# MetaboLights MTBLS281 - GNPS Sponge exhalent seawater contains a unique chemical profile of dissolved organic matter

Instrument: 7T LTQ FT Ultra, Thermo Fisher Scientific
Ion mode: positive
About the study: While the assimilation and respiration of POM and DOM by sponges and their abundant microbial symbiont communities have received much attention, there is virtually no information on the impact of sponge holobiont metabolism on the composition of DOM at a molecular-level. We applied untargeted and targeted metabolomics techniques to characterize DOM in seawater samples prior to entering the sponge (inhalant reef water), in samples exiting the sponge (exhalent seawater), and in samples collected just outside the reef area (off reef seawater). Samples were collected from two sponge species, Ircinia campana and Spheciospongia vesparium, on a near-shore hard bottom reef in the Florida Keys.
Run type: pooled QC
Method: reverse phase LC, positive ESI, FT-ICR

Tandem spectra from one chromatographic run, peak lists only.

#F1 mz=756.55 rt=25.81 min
• (739.0730 100)
• (738.4745 33)
• (737.8358 51)
• (719.6797 23)
• (712.2932 55)
• (710.7142 67)
• (700.1411 48)
• (694.6743 44)
• (686.3104 46)
• (675.3115 34)
• (640.1419 31)
• (631.3096 25)
• (627.0657 19)
• (581.3630 22)
• (557.0043 26)
• (555.0562 27)
• (552.2460 21)
• (537.8932 24)
• (537.1103 44)
• (440.5289 25)
• (411.5063 24)
• (407.1008 23)
• (391.3424 20)
• (390.1116 24)
• (375.1709 20)
• (354.2433 23)
• (296.3267 29)
• (290.0199 28)

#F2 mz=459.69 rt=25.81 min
• (450.1755 11)
• (443.2612 10)
• (442.1713 100)
• (441.2210 95)
• (439.1124 9)
• (432.2792 11)
• (430.7385 10)
• (428.1881 9)
• (424.1540 11)
• (423.1656 12)
• (416.1216 33)
• (415.2104 22)
• (412.0165 8)
• (402.3034 14)
• (401.0448 30)
• (400.1566 8)
• (399.2080 36)
• (398.0007 11)
• (395.1719 11)
• (391.0731 15)
• (380.2401 10)
• (371.1608 13)
• (357.0338 16)
• (343.1403 18)
• (331.3119 10)
• (322.9866 11)
• (317.3628 8)
• (174.1238 9)

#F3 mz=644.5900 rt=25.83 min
• (628.3525 28)
• (627.0876 92)
• (626.1092 100)
• (625.1656 22)
• (608.2452 23)
• (605.7816 27)
• (601.0324 46)
• (599.1296 60)
• (598.2302 24)
• (586.4053 25)
• (585.4811 17)
• (582.5032 16)
• (576.8652 43)
• (576.0102 16)
• (570.8657 30)
• (562.3988 27)
• (548.3088 17)
• (546.1106 17)
• (527.2949 17)
• (517.0848 17)
• (516.0473 20)
• (467.6946 20)
• (430.8988 17)
• (426.1976 21)
• (387.2614 17)
• (356.1648 21)
• (354.2164 16)
• (279.3088 24)

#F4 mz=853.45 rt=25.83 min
• (844.5903 53)
• (835.7504 100)
• (835.0026 29)
• (829.9088 42)
• (817.3028 24)
• (809.7327 23)
• (809.0349 32)
• (807.2049 51)
• (798.8903 26)
• (795.1691 21)
• (792.9975 42)
• (784.9007 32)
• (733.0916 24)
• (725.2684 20)
• (711.0562 23)
• (707.7315 27)
• (681.3900 33)
• (667.3093 26)
• (619.3130 30)
• (617.5976 21)
• (603.2492 28)
• (601.3315 26)
• (595.0634 26)
• (503.1924 37)
• (487.4988 32)
• (435.2274 27)
• (431.0173 23)
• (324.2311 26)

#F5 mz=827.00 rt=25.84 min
• (809.1776 69)
• (808.3400 100)
• (783.3220 52)
• (781.0281 52)
• (769.3028 38)
• (766.4913 19)
• (762.2303 11)
• (758.8711 13)
• (747.1732 17)
• (729.1806 21)
• (714.2879 14)
• (707.3204 11)
• (693.2275 24)
• (657.2593 20)
• (626.6260 12)
• (609.2433 14)
• (601.3629 25)
• (584.4739 16)
• (557.3540 22)
• (530.7763 10)
• (524.5551 14)
• (516.2585 30)
• (483.2404 13)
• (471.1690 11)
• (453.2062 16)
• (433.0478 21)
• (372.8932 11)
• (329.0617 17)

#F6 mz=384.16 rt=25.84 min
• (367.3036 14)
• (366.1048 100)
• (365.4005 21)
• (357.2440 6)
• (356.3137 10)
• (355.1835 6)
• (354.1304 11)
• (352.2125 5)
• (348.0744 4)
• (342.3550 4)
• (341.0112 12)
• (340.2751 31)
• (338.1386 15)
• (327.1621 11)
• (325.0312 12)
• (324.2150 8)
• (322.3595 9)
• (316.1501 6)
• (298.9668 7)
• (293.1673 5)
• (282.2616 5)
• (270.0876 6)
• (267.2177 4)
• (262.3055 5)
• (233.0575 7)
• (215.1628 5)
• (198.8931 5)
• (192.2245 6)

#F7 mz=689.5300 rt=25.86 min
• (672.6694 34)
• (671.9883 100)
• (671.3629 75)
• (657.2200 70)
• (653.2097 38)
• (650.4370 49)
• (648.3015 51)
• (645.3215 29)
• (644.2119 43)
• (631.8585 32)
• (630.4974 38)
• (628.8954 35)
• (625.3372 54)
• (620.9931 88)
• (618.3082 29)
• (573.0303 34)
• (562.5322 40)
• (535.7556 40)
• (514.1757 29)
• (506.1687 30)
• (489.3625 28)
• (452.0534 46)
• (451.1636 27)
• (423.1190 31)
• (388.3269 76)
• (353.2147 26)
• (347.3963 27)
• (334.1365 29)

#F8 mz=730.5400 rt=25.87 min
• (712.3306 100)
• (694.4520 45)
• (686.3742 58)
• (685.5621 14)
• (684.0084 56)
• (670.2020 36)
• (663.0436 25)
• (662.1523 29)
• (659.4102 19)
• (626.3671 15)
• (617.4059 29)
• (589.6329 41)
• (574.2523 14)
• (477.9751 17)
• (477.1538 16)
• (457.2295 21)
• (441.1317 21)
• (422.2470 19)
• (416.0480 32)
• (415.0947 27)
• (408.2317 62)
• (407.2051 24)
• (399.2793 27)
• (385.9752 16)
• (382.1846 18)
• (331.1442 16)
• (308.1400 70)
• (298.3679 15)

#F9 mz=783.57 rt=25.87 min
• (765.0269 100)
• (760.3830 28)
• (747.3210 99)
• (740.1758 48)
• (739.3762 64)
• (702.8306 27)
• (699.0746 43)
• (666.4684 34)
• (662.9894 45)
• (655.4157 46)
• (622.8693 33)
• (609.5101 44)
• (579.2347 29)
• (550.2383 58)
• (533.3870 38)
• (516.0213 36)
• (511.8629 25)
• (493.3569 52)
• (487.0416 41)
• (481.1056 33)
• (476.9953 43)
• (467.2617 32)
• (441.1177 26)
• (433.0083 36)
• (412.1398 32)
• (382.3168 25)
• (353.0149 26)
• (311.3406 26)

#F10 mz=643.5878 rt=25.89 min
• (626.2581 53)
• (625.3641 100)
• (624.6286 32)
• (613.5711 15)
• (608.3828 13)
• (599.3533 30)
• (596.9730 28)
• (587.2980 13)
• (579.8682 15)
• (571.1722 18)
• (561.4580 19)
• (555.2959 30)
• (526.8845 26)
• (525.0283 44)
• (508.8265 24)
• (507.1359 17)
• (481.0394 16)
• (463.4854 21)
• (449.1495 14)
• (446.0990 22)
• (422.3102 13)
• (406.0569 14)
• (398.2857 21)
• (395.1542 16)
• (364.8995 27)
• (357.0511 14)
• (299.0936 13)
• (271.1499 21)

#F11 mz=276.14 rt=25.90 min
• (261.1781 5)
• (258.9126 23)
• (258.1003 100)
• (248.1389 21)
• (246.1003 5)
• (244.2203 10)
• (240.1928 8)
• (234.1027 16)
• (233.1478 10)
• (232.1289 13)
• (231.0354 13)
• (230.1532 23)
• (220.1242 10)
• (219.1477 6)
• (218.0847 13)
• (217.0072 12)
• (216.0701 19)
• (204.1728 8)
• (203.0821 4)
• (192.1839 5)
• (190.0951 6)
• (187.9845 5)
• (178.1767 7)
• (152.1385 3)
• (149.9577 7)
• (148.0888 5)
• (133.0211 4)
• (125.9046 4)

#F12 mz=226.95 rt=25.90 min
• (212.0610 8)
• (211.1670 4)
• (210.0549 9)
• (209.0449 35)
• (208.0507 37)
• (199.1419 7)
• (198.0644 10)
• (197.1315 4)
• (194.8210 4)
• (191.2293 3)
• (185.1804 13)
• (184.2116 9)
• (183.1581 6)
• (180.9978 8)
• (180.0311 4)
• (171.0548 3)
• (167.9422 9)
• (167.0468 7)
• (166.1955 9)
• (164.9675 4)
• (158.8796 100)
• (157.1124 4)
• (144.1631 3)
• (140.0770 4)
• (133.0652 3)
• (101.9336 2)

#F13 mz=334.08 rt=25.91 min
• (317.0429 13)
• (316.1738 100)
• (315.1853 41)
• (306.1062 18)
• (305.2088 10)
• (302.0829 11)
• (298.1357 17)
• (297.1370 5)
• (292.8510 14)
• (292.0004 8)
• (291.1170 11)
• (290.2376 13)
• (289.1415 11)
• (288.1193 29)
• (276.2606 8)
• (275.2543 14)
• (274.2522 19)
• (272.2159 10)
• (271.2354 7)
• (262.0715 7)
• (260.1866 7)
• (254.1794 6)
• (250.1180 13)
• (249.1285 6)
• (247.1837 7)
• (227.2294 9)
• (226.0699 7)
• (175.9091 8)

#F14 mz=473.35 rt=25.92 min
• (456.1784 23)
• (455.1689 54)
• (454.2739 9)
• (453.3441 3)
• (446.3028 3)
• (445.3215 4)
• (444.2520 4)
• (441.2310 6)
• (437.9840 3)
• (437.1116 10)
• (436.5290 3)
• (431.2686 100)
• (430.2098 13)
• (429.0692 12)
• (428.1260 3)
• (427.1596 9)
• (415.2837 5)
• (414.2607 5)
• (413.2446 72)
• (411.2475 6)
• (392.2993 3)
• (391.1888 5)
• (357.2513 5)
• (353.3023 8)
• (327.1653 3)
• (313.2112 4)
• (285.3265 6)
• (186.1180 3)

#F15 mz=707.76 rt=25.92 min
• (690.0286 43)
• (689.1053 94)
• (672.1240 47)
• (671.0353 100)
• (665.3441 32)
• (645.1568 36)
• (639.9437 33)
• (618.5094 30)
• (604.4240 29)
• (576.1532 20)
• (547.1971 22)
• (544.9479 25)
• (517.0481 22)
• (483.3799 93)
• (479.4338 39)
• (478.2889 48)
• (441.2312 38)
• (438.4430 33)
• (429.1732 49)
• (409.2024 37)
• (393.3149 20)
• (369.1330 23)
• (358.2119 21)
• (344.3018 22)
• (331.0615 22)
• (326.9144 33)
• (312.9885 23)
• (291.2201 25)

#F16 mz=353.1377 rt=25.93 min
• (336.1823 30)
• (335.1593 100)
• (334.2876 40)
• (326.1109 6)
• (325.0806 40)
• (324.0947 11)
• (320.3444 7)
• (317.1089 14)
• (312.1125 10)
• (311.2642 10)
• (310.0147 9)
• (309.2300 29)
• (308.0790 10)
• (307.1080 21)
• (295.0154 19)
• (294.0687 13)
• (293.1766 23)
• (292.1337 12)
• (288.2138 7)
• (285.1433 12)
• (283.1485 7)
• (268.1246 11)
• (265.3061 7)
• (254.1811 9)
• (246.1716 11)
• (226.9369 14)
• (216.9093 29)
• (135.0511 7)

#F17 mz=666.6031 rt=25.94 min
• (656.6111 40)
• (649.1229 46)
• (648.1656 100)
• (631.1334 72)
• (630.2553 29)
• (629.2667 57)
• (628.0170 28)
• (622.4794 53)
• (621.9755 37)
• (621.2054 62)
• (619.9987 90)
• (613.3609 68)
• (608.8021 36)
• (607.2108 48)
• (604.1995 35)
• (602.5635 86)
• (598.0518 76)
• (568.5587 35)
• (564.2791 35)
• (533.2305 48)
• (523.4980 30)
• (424.1423 41)
• (414.0075 29)
• (412.7891 42)
• (388.0834 38)
• (385.8853 45)
• (348.1403 29)
• (308.2069 34)

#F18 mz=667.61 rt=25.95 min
• (650.3135 47)
• (649.3014 100)
• (648.5823 31)
• (639.1615 17)
• (635.3318 33)
• (624.3832 23)
• (621.1441 16)
• (609.2745 37)
• (607.2689 43)
• (598.2579 19)
• (595.2238 17)
• (586.1351 19)
• (580.2502 18)
• (579.0405 19)
• (575.4988 16)
• (530.8261 18)
• (505.5075 27)
• (499.2666 18)
• (496.2361 31)
• (495.4233 16)
• (491.3553 16)
• (465.3542 30)
• (443.1926 26)
• (400.3343 17)
• (338.6554 24)
• (335.4159 18)
• (317.0070 31)
• (313.0589 15)

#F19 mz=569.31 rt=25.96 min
• (567.3513 16)
• (552.1962 29)
• (551.1018 100)
• (538.3780 22)
• (533.3269 37)
• (527.7862 15)
• (526.0751 15)
• (525.3262 27)
• (523.9222 8)
• (523.1072 14)
• (515.8434 9)
• (515.2405 10)
• (511.1881 10)
• (510.3316 18)
• (508.7944 29)
• (489.1295 27)
• (441.3078 17)
• (433.7195 9)
• (415.3208 22)
• (391.4647 22)
• (384.7021 17)
• (356.2851 12)
• (352.0633 12)
• (337.3729 8)
• (322.3339 8)
• (319.2936 16)
• (291.0708 14)
• (249.1321 13)

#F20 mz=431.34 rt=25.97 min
• (414.1744 16)
• (413.2659 100)
• (395.2912 11)
• (389.2171 4)
• (388.2429 4)
• (387.2571 9)
• (386.2550 6)
• (385.1122 7)
• (373.2218 7)
• (372.4218 5)
• (371.1995 8)
• (370.3221 2)
• (369.1377 4)
• (363.2304 5)
• (360.0897 2)
• (359.0702 2)
• (341.0232 2)
• (335.2945 2)
• (333.2533 3)
• (311.1461 4)
• (309.1961 3)
• (303.2594 5)
• (287.0710 3)
• (285.9819 2)
• (254.1367 3)

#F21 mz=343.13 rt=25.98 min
• (328.0786 7)
• (326.2640 25)
• (325.1642 100)
• (324.1297 17)
• (321.9518 7)
• (316.2495 5)
• (315.3188 12)
• (314.2677 6)
• (311.2453 7)
• (308.0599 6)
• (306.8627 6)
• (300.1617 17)
• (298.9986 21)
• (298.2412 6)
• (297.1644 18)
• (284.3182 5)
• (283.0983 17)
• (281.2683 6)
• (272.3091 5)
• (271.1812 10)
• (255.1828 5)
• (240.0728 14)
• (239.0385 6)
• (228.9989 7)
• (227.0552 7)
• (217.0350 7)
• (179.9684 5)
• (160.1097 6)

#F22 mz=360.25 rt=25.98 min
• (344.2978 7)
• (343.1350 54)
• (342.1461 100)
• (333.2780 14)
• (331.8512 20)
• (324.2659 9)
• (320.1980 10)
• (318.1583 18)
• (317.2136 9)
• (316.2151 24)
• (315.1162 15)
• (314.1477 22)
• (303.0883 11)
• (302.1604 6)
• (301.2837 13)
• (300.2726 15)
• (289.1347 6)
• (288.1566 15)
• (274.2431 6)
• (260.2096 7)
• (259.3011 9)
• (245.2163 6)
• (232.1508 6)
• (229.9845 12)
• (207.1073 6)
• (196.9616 6)
• (194.0749 8)
• (189.0233 6)

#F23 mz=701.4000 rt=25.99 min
• (684.1103 16)
• (683.2603 100)
• (665.3732 40)
• (663.4227 17)
• (658.1917 42)
• (657.3491 53)
• (655.2800 22)
• (632.9536 32)
• (627.2451 13)
• (621.4001 38)
• (613.9197 31)
• (611.1359 26)
• (585.2516 15)
• (575.3734 20)
• (573.3209 28)
• (556.2286 18)
• (526.3066 13)
• (477.1494 18)
• (467.2109 24)
• (445.1508 22)
• (421.0348 13)
• (417.0768 19)
• (398.8423 17)
• (381.3952 14)
• (367.0656 13)
• (366.2136 19)
• (345.0514 19)
• (283.1068 15)

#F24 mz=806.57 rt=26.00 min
• (790.2056 15)
• (788.8200 39)
• (788.2201 100)
• (776.2368 29)
• (770.9534 12)
• (747.4477 33)
• (738.4171 16)
• (726.0051 11)
• (725.2833 20)
• (707.8129 13)
• (694.5157 18)
• (670.1577 19)
• (630.0052 21)
• (588.7921 13)
• (587.2609 13)
• (562.0965 31)
• (540.3642 12)
• (532.2983 23)
• (508.2126 24)
• (498.4057 21)
• (497.4865 12)
• (477.9610 12)
• (471.1151 44)
• (455.4810 16)
• (425.1022 57)
• (417.2418 14)
• (409.0974 15)
• (336.1664 20)

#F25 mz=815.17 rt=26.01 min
• (797.2432 100)
• (783.2678 30)
• (771.2840 29)
• (770.6620 47)
• (769.0569 29)
• (757.4987 64)
• (746.7284 88)
• (740.8061 54)
• (732.5895 29)
• (687.3978 23)
• (668.3210 36)
• (656.3646 24)
• (652.4034 67)
• (649.5347 33)
• (639.0858 47)
• (605.2365 31)
• (594.2401 38)
• (590.2755 66)
• (509.2698 32)
• (479.5690 64)
• (471.1822 30)
• (457.0488 42)
• (437.9785 37)
• (422.8208 37)
• (377.2063 64)
• (336.2618 25)
• (309.3376 35)
• (299.1026 56)

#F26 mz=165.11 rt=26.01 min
• (150.1899 7)
• (148.0792 100)
• (146.9880 12)
• (137.9093 2)
• (137.0321 10)
• (135.9283 2)
• (123.9577 47)
• (123.0149 15)
• (122.0893 5)
• (119.0792 3)
• (109.1468 6)
• (82.9173 15)

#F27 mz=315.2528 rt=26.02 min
• (300.2800 6)
• (298.1007 26)
• (297.0756 100)
• (287.1117 41)
• (279.1768 11)
• (274.1037 9)
• (273.1108 13)
• (272.1914 11)
• (271.0367 15)
• (270.1322 7)
• (269.2344 25)
• (259.2343 21)
• (257.0396 10)
• (255.1851 12)
• (253.0296 5)
• (251.1220 5)
• (247.1562 5)
• (243.8719 9)
• (243.0931 5)
• (241.0536 91)
• (231.0087 5)
• (229.2346 7)
• (227.2623 7)
• (216.1541 7)
• (199.9921 5)
• (190.2143 5)
• (187.1224 6)
• (185.1267 19)

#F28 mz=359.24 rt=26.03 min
• (342.1406 44)
• (341.2092 100)
• (340.2811 45)
• (332.2618 11)
• (331.0320 18)
• (330.1249 7)
• (329.1966 8)
• (327.3221 7)
• (323.1387 13)
• (317.1365 16)
• (316.2299 10)
• (315.1041 43)
• (314.2012 15)
• (313.2265 36)
• (302.0542 8)
• (301.0572 16)
• (299.2564 23)
• (298.2504 8)
• (297.2600 9)
• (295.2714 8)
• (286.0312 13)
• (283.1674 10)
• (273.1526 7)
• (271.1641 9)
• (268.2507 8)
• (259.2019 8)
• (257.0428 8)
• (185.1457 9)

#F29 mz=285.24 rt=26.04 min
• (271.1391 7)
• (268.1428 11)
• (267.0622 31)
• (258.0743 3)
• (257.1610 7)
• (253.0422 100)
• (244.0380 5)
• (243.0458 5)
• (242.1376 3)
• (240.9688 7)
• (240.0783 2)
• (239.0892 5)
• (235.1160 11)
• (227.1101 3)
• (226.1486 6)
• (225.0327 2)
• (216.8960 9)
• (168.9326 3)

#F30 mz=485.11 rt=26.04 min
• (468.3136 9)
• (467.1496 100)
• (466.2377 40)
• (457.0630 9)
• (454.2374 9)
• (449.3220 7)
• (441.2297 30)
• (440.2642 11)
• (439.3995 12)
• (438.6857 6)
• (425.1413 8)
• (422.8495 11)
• (422.2839 7)
• (416.9867 18)
• (414.1579 11)
• (405.1638 10)
• (401.0729 9)
• (400.1709 8)
• (397.2958 7)
• (386.2042 11)
• (385.1192 9)
• (383.2984 7)
• (373.8857 6)
• (359.3504 8)
• (357.0767 19)
• (349.1404 9)
• (303.2737 11)
• (281.0554 7)

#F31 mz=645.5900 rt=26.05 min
• (629.1974 26)
• (628.3030 62)
• (627.1323 100)
• (622.5712 14)
• (609.9192 20)
• (609.2576 35)
• (601.2349 33)
• (600.2548 49)
• (599.1586 66)
• (563.2161 25)
• (557.1758 12)
• (543.4316 12)
• (541.4244 19)
• (503.3322 17)
• (497.1958 17)
• (493.1556 12)
• (472.8802 20)
• (444.3510 16)
• (431.0658 16)
• (415.2987 15)
• (393.0074 17)
• (391.1825 20)
• (384.1037 12)
• (364.1879 21)
• (357.2953 18)
• (333.0138 45)
• (331.2193 14)
• (292.9197 12)

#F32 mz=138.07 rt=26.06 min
• (124.1400 4)
• (120.9815 48)
• (119.9633 16)
• (117.0640 11)
• (110.0035 61)
• (96.8561 100)
• (96.0202 64)
• (82.8763 14)
• (82.0677 6)
• (70.9706 3)
• (70.0222 15)

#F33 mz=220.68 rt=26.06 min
• (205.0182 8)
• (204.0605 50)
• (203.0742 100)
• (202.0795 92)
• (193.0173 12)
• (192.0545 24)
• (190.9628 8)
• (190.1100 12)
• (179.9794 11)
• (179.0632 27)
• (178.1946 29)
• (176.9528 23)
• (176.0085 15)
• (175.1085 17)
• (174.0945 10)
• (165.0035 10)
• (163.9792 15)
• (162.9256 10)
• (162.1030 11)
• (161.0985 16)
• (151.0711 8)
• (150.0051 7)
• (148.1278 7)
• (138.0801 5)
• (136.9841 5)
• (136.0191 7)
• (135.0731 10)
• (133.0636 7)

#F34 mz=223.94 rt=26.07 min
• (209.1579 6)
• (207.0773 34)
• (206.0763 97)
• (205.1005 100)
• (200.8750 6)
• (196.1039 12)
• (194.8839 23)
• (191.8613 7)
• (188.9744 8)
• (182.8369 87)
• (181.9695 17)
• (181.0125 17)
• (179.9267 10)
• (179.0930 13)
• (178.0508 24)
• (176.9048 17)
• (167.9941 8)
• (165.0060 34)
• (164.0949 18)
• (163.0563 14)
• (152.0341 6)
• (150.9092 5)
• (150.1123 8)
• (148.9616 8)
• (139.8795 8)
• (137.0557 6)
• (135.9201 6)
• (124.0832 7)

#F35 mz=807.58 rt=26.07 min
• (789.1870 100)
• (779.6006 18)
• (763.4263 31)
• (761.0925 30)
• (760.5333 15)
• (749.7414 11)
• (745.2274 24)
• (739.1289 25)
• (702.2740 42)
• (681.8305 15)
• (678.0805 21)
• (671.9151 19)
• (671.0240 25)
• (656.9238 18)
• (653.1549 45)
• (624.5446 23)
• (545.1554 13)
• (541.8862 19)
• (531.3481 16)
• (495.2429 26)
• (479.1414 18)
• (469.4868 33)
• (463.4112 17)
• (442.2004 22)
• (431.2450 36)
• (419.0075 16)
• (335.0829 18)
• (324.7679 19)

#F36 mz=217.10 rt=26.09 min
• (202.0976 46)
• (201.1636 24)
• (200.0282 45)
• (199.2290 100)
• (189.9812 17)
• (189.1442 88)
• (188.1718 42)
• (187.0581 14)
• (185.1563 14)
• (181.1094 12)
• (177.1627 11)
• (175.9298 40)
• (175.0226 56)
• (174.2162 23)
• (172.9645 9)
• (172.0824 16)
• (171.0795 13)
• (161.0755 18)
• (160.1708 8)
• (159.1367 19)
• (156.9685 14)
• (156.1827 12)
• (155.0337 11)
• (148.9763 19)
• (146.1749 14)
• (143.0751 9)
• (134.9796 8)
• (121.0069 15)

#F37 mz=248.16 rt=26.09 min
• (233.0174 8)
• (231.0272 24)
• (230.0706 100)
• (220.0784 35)
• (219.1739 7)
• (218.0172 4)
• (212.2422 6)
• (206.9896 6)
• (206.0575 30)
• (205.1687 20)
• (204.0702 9)
• (203.2266 14)
• (202.1054 13)
• (192.2086 6)
• (191.1584 7)
• (190.0417 14)
• (189.1596 10)
• (188.1574 15)
• (187.0184 4)
• (186.0287 4)
• (177.0638 4)
• (176.0220 9)
• (174.0636 5)
• (170.0297 5)
• (164.2154 4)
• (162.0431 5)
• (125.0953 5)
• (123.9892 4)

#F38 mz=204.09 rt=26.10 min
• (189.1226 14)
• (187.0556 10)
• (186.0222 100)
• (182.9024 2)
• (176.0892 20)
• (167.9832 40)
• (163.1352 10)
• (161.9917 10)
• (161.0468 11)
• (159.8742 6)
• (148.0823 4)
• (146.0437 3)
• (145.1209 2)
• (144.0307 3)
• (138.0384 6)
• (134.0787 3)
• (125.9841 65)
• (121.9091 3)
• (120.9106 3)

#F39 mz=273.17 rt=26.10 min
• (258.1047 10)
• (256.0862 42)
• (255.1682 100)
• (252.7623 5)
• (245.2924 23)
• (244.7666 5)
• (244.1180 5)
• (241.1070 29)
• (239.9758 5)
• (232.0721 10)
• (231.0859 14)
• (229.0298 18)
• (228.1272 11)
• (227.1983 17)
• (217.0739 7)
• (215.0349 16)
• (214.0712 24)
• (213.2242 10)
• (205.1096 6)
• (201.0614 4)
• (199.0848 9)
• (187.1441 5)
• (186.0580 5)
• (184.8906 7)
• (181.1638 5)
• (170.1028 6)
• (146.9707 9)
• (128.0036 5)

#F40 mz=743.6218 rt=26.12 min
• (726.1396 69)
• (725.2866 100)
• (700.2749 40)
• (699.0525 45)
• (697.8949 24)
• (697.0683 52)
• (686.8845 24)
• (685.2813 31)
• (675.1012 24)
• (674.3186 25)
• (661.9009 25)
• (625.2855 35)
• (616.6072 31)
• (615.6476 59)
• (603.5885 22)
• (587.2313 23)
• (581.0374 46)
• (553.2697 33)
• (524.7949 25)
• (523.1122 37)
• (495.5355 34)
• (481.2015 26)
• (455.3058 28)
• (452.4418 53)
• (425.6820 28)
• (423.3928 39)
• (369.2492 31)
• (359.0991 34)

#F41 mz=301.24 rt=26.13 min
• (287.1815 5)
• (284.2083 49)
• (283.0308 57)
• (274.2309 8)
• (273.1303 19)
• (271.2167 5)
• (266.1652 5)
• (260.2890 6)
• (259.0394 100)
• (258.0324 8)
• (257.1776 22)
• (255.2035 6)
• (243.1724 6)
• (242.0419 8)
• (241.0084 81)
• (240.1540 8)
• (239.2261 5)
• (232.8565 6)
• (231.1821 5)
• (230.0002 5)
• (227.1825 7)
• (216.0080 9)
• (215.1877 5)
• (212.1925 5)
• (206.9832 5)
• (202.1635 4)
• (189.9848 5)
• (185.2003 6)

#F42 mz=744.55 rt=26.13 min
• (727.1364 83)
• (726.4068 77)
• (709.0461 32)
• (700.8069 38)
• (700.2734 53)
• (697.1363 19)
• (684.5303 33)
• (670.1996 19)
• (645.9305 27)
• (631.5469 28)
• (627.7839 42)
• (618.6190 29)
• (616.0166 35)
• (605.2994 27)
• (604.4782 21)
• (603.3852 100)
• (537.1101 30)
• (527.8954 21)
• (526.3007 22)
• (500.7684 25)
• (492.2507 24)
• (457.0061 40)
• (414.0732 21)
• (392.7998 22)
• (371.2664 31)
• (364.4008 37)
• (337.1453 21)
• (312.2211 30)

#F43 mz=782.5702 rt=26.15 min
• (764.3307 100)
• (754.2728 32)
• (746.4061 28)
• (745.7631 33)
• (745.0182 22)
• (736.1016 23)
• (724.2650 96)
• (722.2197 33)
• (721.5425 32)
• (701.0618 21)
• (700.1187 25)
• (695.1665 25)
• (686.5576 29)
• (650.1540 23)
• (621.2458 24)
• (575.0334 21)
• (568.4905 28)
• (556.4133 24)
• (534.2444 26)
• (516.7835 24)
• (459.9931 46)
• (449.0132 33)
• (439.9734 32)
• (436.5356 34)
• (349.8644 23)
• (343.1302 56)
• (339.9135 24)
• (337.2325 22)

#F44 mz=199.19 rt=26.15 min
• (184.0605 24)
• (182.1335 39)
• (181.0014 100)
• (171.0229 40)
• (158.0177 9)
• (157.0864 20)
• (156.0573 18)
• (153.1081 12)
• (140.0072 8)
• (139.1051 21)
• (138.1056 22)
• (130.0543 7)
• (128.0547 14)
• (125.9920 24)
• (125.1358 8)
• (121.9033 16)
• (120.9330 16)
• (111.9921 13)
• (108.0226 8)
• (98.1371 17)
• (97.0656 16)
• (96.1143 16)
• (95.0777 11)
• (93.0943 9)
• (86.0500 10)
• (84.0057 35)
• (71.9821 9)
• (68.9294 17)

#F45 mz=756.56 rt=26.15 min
• (738.1580 100)
• (720.0483 11)
• (711.9941 14)
• (711.3770 16)
• (710.2997 13)
• (695.6774 16)
• (693.2961 12)
• (687.9036 30)
• (684.4268 12)
• (669.6293 11)
• (652.3150 10)
• (646.9968 15)
• (638.4409 20)
• (636.5694 10)
• (630.9182 10)
• (611.0341 9)
• (590.5359 16)
• (580.3023 22)
• (573.5930 12)
• (561.2999 11)
• (515.4266 10)
• (418.3101 9)
• (389.1750 10)
• (377.0757 18)
• (376.2815 14)
• (363.3235 10)
• (337.3217 13)
• (294.1979 11)

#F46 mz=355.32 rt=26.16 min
• (338.1425 15)
• (337.1717 36)
• (332.0020 35)
• (331.0470 36)
• (327.2195 11)
• (314.2340 100)
• (313.1642 99)
• (312.2942 9)
• (311.0927 7)
• (310.2211 6)
• (309.0785 6)
• (299.0964 21)
• (298.1448 3)
• (297.1368 5)
• (296.3411 10)
• (295.2592 7)
• (294.0747 4)
• (287.0305 6)
• (282.1571 3)
• (281.2702 14)
• (279.2083 3)
• (275.1622 3)
• (271.0856 5)
• (267.0232 3)
• (257.2430 3)
• (253.1686 3)
• (219.0565 3)
• (192.9776 3)

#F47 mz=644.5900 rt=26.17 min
• (627.3856 16)
• (626.3361 100)
• (612.9185 22)
• (608.5532 13)
• (607.1758 22)
• (601.2210 26)
• (600.3449 48)
• (599.0627 34)
• (595.2773 21)
• (587.3323 15)
• (584.2329 12)
• (559.5410 12)
• (548.0663 17)
• (539.2874 15)
• (534.0087 21)
• (528.1002 19)
• (521.5564 12)
• (428.3935 13)
• (416.2961 14)
• (411.0427 18)
• (399.0323 17)
• (394.4099 17)
• (386.9533 24)
• (386.2365 12)
• (350.1861 13)
• (349.0649 15)
• (318.1550 21)
• (309.1338 31)

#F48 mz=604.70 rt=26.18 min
• (596.4619 14)
• (594.8901 12)
• (587.1924 89)
• (586.2124 100)
• (576.5099 17)
• (569.1202 13)
• (561.3725 37)
• (560.2751 28)
• (557.4982 11)
• (547.1928 11)
• (546.1199 39)
• (544.1651 11)
• (542.9983 16)
• (541.2404 10)
• (537.5582 11)
• (519.1320 10)
• (499.2939 11)
• (491.3795 21)
• (477.1353 27)
• (476.2947 11)
• (469.4030 11)
• (462.8110 11)
• (459.3133 21)
• (451.2997 11)
• (380.0467 18)
• (330.0735 17)
• (315.8697 10)
• (304.3341 17)

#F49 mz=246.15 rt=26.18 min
• (231.1717 7)
• (229.1289 21)
• (228.1009 100)
• (218.2078 17)
• (216.1960 10)
• (215.1556 33)
• (214.1891 6)
• (204.1491 42)
• (203.2102 11)
• (202.1699 21)
• (201.0311 17)
• (200.0340 13)
• (190.1475 22)
• (188.9759 9)
• (188.0473 11)
• (187.0032 13)
• (186.0311 9)
• (185.0845 7)
• (178.1138 8)
• (174.0639 4)
• (173.1514 6)
• (167.9635 5)
• (162.1757 7)
• (160.1719 4)
• (158.0987 4)
• (147.9888 5)
• (137.1503 7)
• (126.1188 8)

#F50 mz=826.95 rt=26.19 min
• (809.2764 20)
• (808.4661 100)
• (799.1431 16)
• (798.3258 21)
• (795.2309 13)
• (791.1004 34)
• (790.4818 15)
• (783.0532 20)
• (781.0996 26)
• (768.5182 17)
• (766.2405 26)
• (754.5518 12)
• (752.7125 14)
• (751.3664 12)
• (705.4494 14)
• (676.1102 21)
• (639.2211 26)
• (563.0550 12)
• (521.3339 16)
• (476.4975 14)
• (449.3062 13)
• (437.6729 18)
• (418.7969 19)
• (412.5083 15)
• (393.0784 18)
• (390.8776 25)
• (383.9996 16)
• (339.8877 13)

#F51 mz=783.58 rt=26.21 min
• (765.9297 28)
• (765.2033 100)
• (754.7977 24)
• (747.3681 24)
• (739.3713 57)
• (736.8545 96)
• (682.7573 25)
• (669.6858 20)
• (655.3748 14)
• (653.3661 17)
• (651.3922 30)
• (647.1959 36)
• (646.0096 19)
• (637.4106 52)
• (596.9591 15)
• (595.9843 19)
• (591.8107 15)
• (589.1686 30)
• (510.9464 16)
• (484.4986 15)
• (474.0848 20)
• (471.5046 24)
• (451.7168 18)
• (422.3154 21)
• (399.1000 22)
• (397.4466 41)
• (394.9827 22)
• (350.0800 22)
